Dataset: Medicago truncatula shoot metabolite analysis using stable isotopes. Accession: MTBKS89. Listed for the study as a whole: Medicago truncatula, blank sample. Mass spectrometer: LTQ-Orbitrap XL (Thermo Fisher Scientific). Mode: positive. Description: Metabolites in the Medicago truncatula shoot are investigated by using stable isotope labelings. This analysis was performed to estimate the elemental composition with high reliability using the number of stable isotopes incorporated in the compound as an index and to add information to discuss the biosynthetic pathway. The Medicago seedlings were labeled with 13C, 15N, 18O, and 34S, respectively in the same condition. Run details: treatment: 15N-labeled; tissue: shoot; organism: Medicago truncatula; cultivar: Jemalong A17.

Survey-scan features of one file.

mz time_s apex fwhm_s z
603.214 1486 1.9e5 13 1
720.275 1486 1.7e5 13 2
249.061 1486 1.6e5 11 -
454.265 1486 1.4e5 11 -
1319.603 1486 1.2e5 11 2
409.207 1488 5.2e5 11 1
589.195 1488 4.9e5 9 1
867.299 1488 4.1e5 11 1
1386.125 1488 3.6e5 9 1
1061.518 1488 2.9e5 13 1
426.234 1488 2.8e5 11 1
431.189 1488 2.4e5 11 -
353.145 1488 2.1e5 11 -
153.959 1488 1.8e5 11 -
335.134 1488 1.8e5 11 -
154.070 1488 1.1e5 11 -
311.128 1490 1.4e5 8 -
402.176 1490 1.4e5 8 -
388.161 1490 1.3e5 11 -
459.223 1490 1.2e5 13 -
341.139 1493 3.5e5 10 -
624.229 1493 3.1e5 8 1
947.408 1493 1.5e5 8 2
226.078 1495 5.1e5 8 -
958.508 1495 4.9e5 8 1
415.182 1495 4.7e5 8 1
490.218 1495 2.5e5 8 -
339.202 1495 2.0e5 8 -
727.294 1495 1.9e5 10 2
1415.634 1495 1.8e5 8 -
295.103 1495 1.7e5 10 -
218.566 1495 1.6e5 10 -
253.128 1495 1.4e5 8 -
555.197 1495 1.3e5 8 -
255.099 1495 1.3e5 8 -
606.277 1495 1.1e5 8 -
476.250 1499 6.8e5 10 1
175.148 1499 3.1e5 10 -
368.192 1499 2.9e5 10 -
481.205 1499 2.7e5 10 1
715.263 1499 2.5e5 10 1
516.208 1499 1.8e5 10 1
373.147 1499 1.5e5 10 1
215.573 1499 1.3e5 10 -
555.266 1501 5.8e5 8 1
572.292 1501 5.4e5 8 1
353.145 1501 2.8e5 10 1
499.203 1501 2.6e5 8 -
712.272 1501 2.2e5 8 1
577.247 1501 1.9e5 8 -
569.281 1501 1.5e5 8 1
747.302 1501 1.3e5 10 1
585.122 1501 1.2e5 8 -
297.110 1501 1.1e5 8 -
681.385 1503 1.8e5 10 1
1135.518 1505 5.8e5 10 1
1416.630 1507 4.6e5 10 1
525.364 1507 4.2e5 11 1
913.408 1507 3.4e5 8 1
440.250 1507 3.0e5 11 -
947.379 1507 2.2e5 8 2
209.154 1507 2.1e5 42 1
477.103 1507 1.7e5 11 -
1421.585 1507 1.6e5 10 1
1003.476 1507 1.3e5 10 1
695.365 1507 1.2e5 10 1
248.081 1509 7.0e5 11 2
474.234 1509 6.6e5 11 1
535.145 1509 6.6e5 8 1
191.143 1509 3.1e5 11 -
552.172 1509 2.9e5 8 -
421.186 1509 1.7e5 11 -
543.189 1509 1.2e5 8 -
874.368 1509 1.2e5 8 2
646.268 1511 7.6e5 17 2
1270.608 1511 5.3e5 9 1
611.365 1511 1.7e5 11 -
139.287 1511 1.7e5 9 -
1275.564 1511 1.7e5 9 1
607.333 1511 1.2e5 11 1
735.256 1513 5.0e5 13 1
929.475 1513 3.6e5 14 1
569.281 1513 2.2e5 9 -
1254.083 1513 1.4e5 9 1
589.213 1513 1.2e5 11 -
791.370 1516 1.4e5 12 1
663.375 1516 1.1e5 9 -
1402.650 1518 6.3e5 12 1
603.214 1518 5.1e5 14 1
1061.518 1518 4.2e5 12 1
867.299 1518 2.8e5 12 1
1138.565 1518 2.4e5 9 1
580.246 1518 2.2e5 9 2
1091.528 1518 2.0e5 12 1
1407.606 1518 2.0e5 12 1
1223.570 1518 1.7e5 9 1
1143.520 1518 1.2e5 9 -
1003.476 1523 4.6e5 12 1
521.260 1525 6.8e5 9 1
989.460 1525 4.3e5 12 1
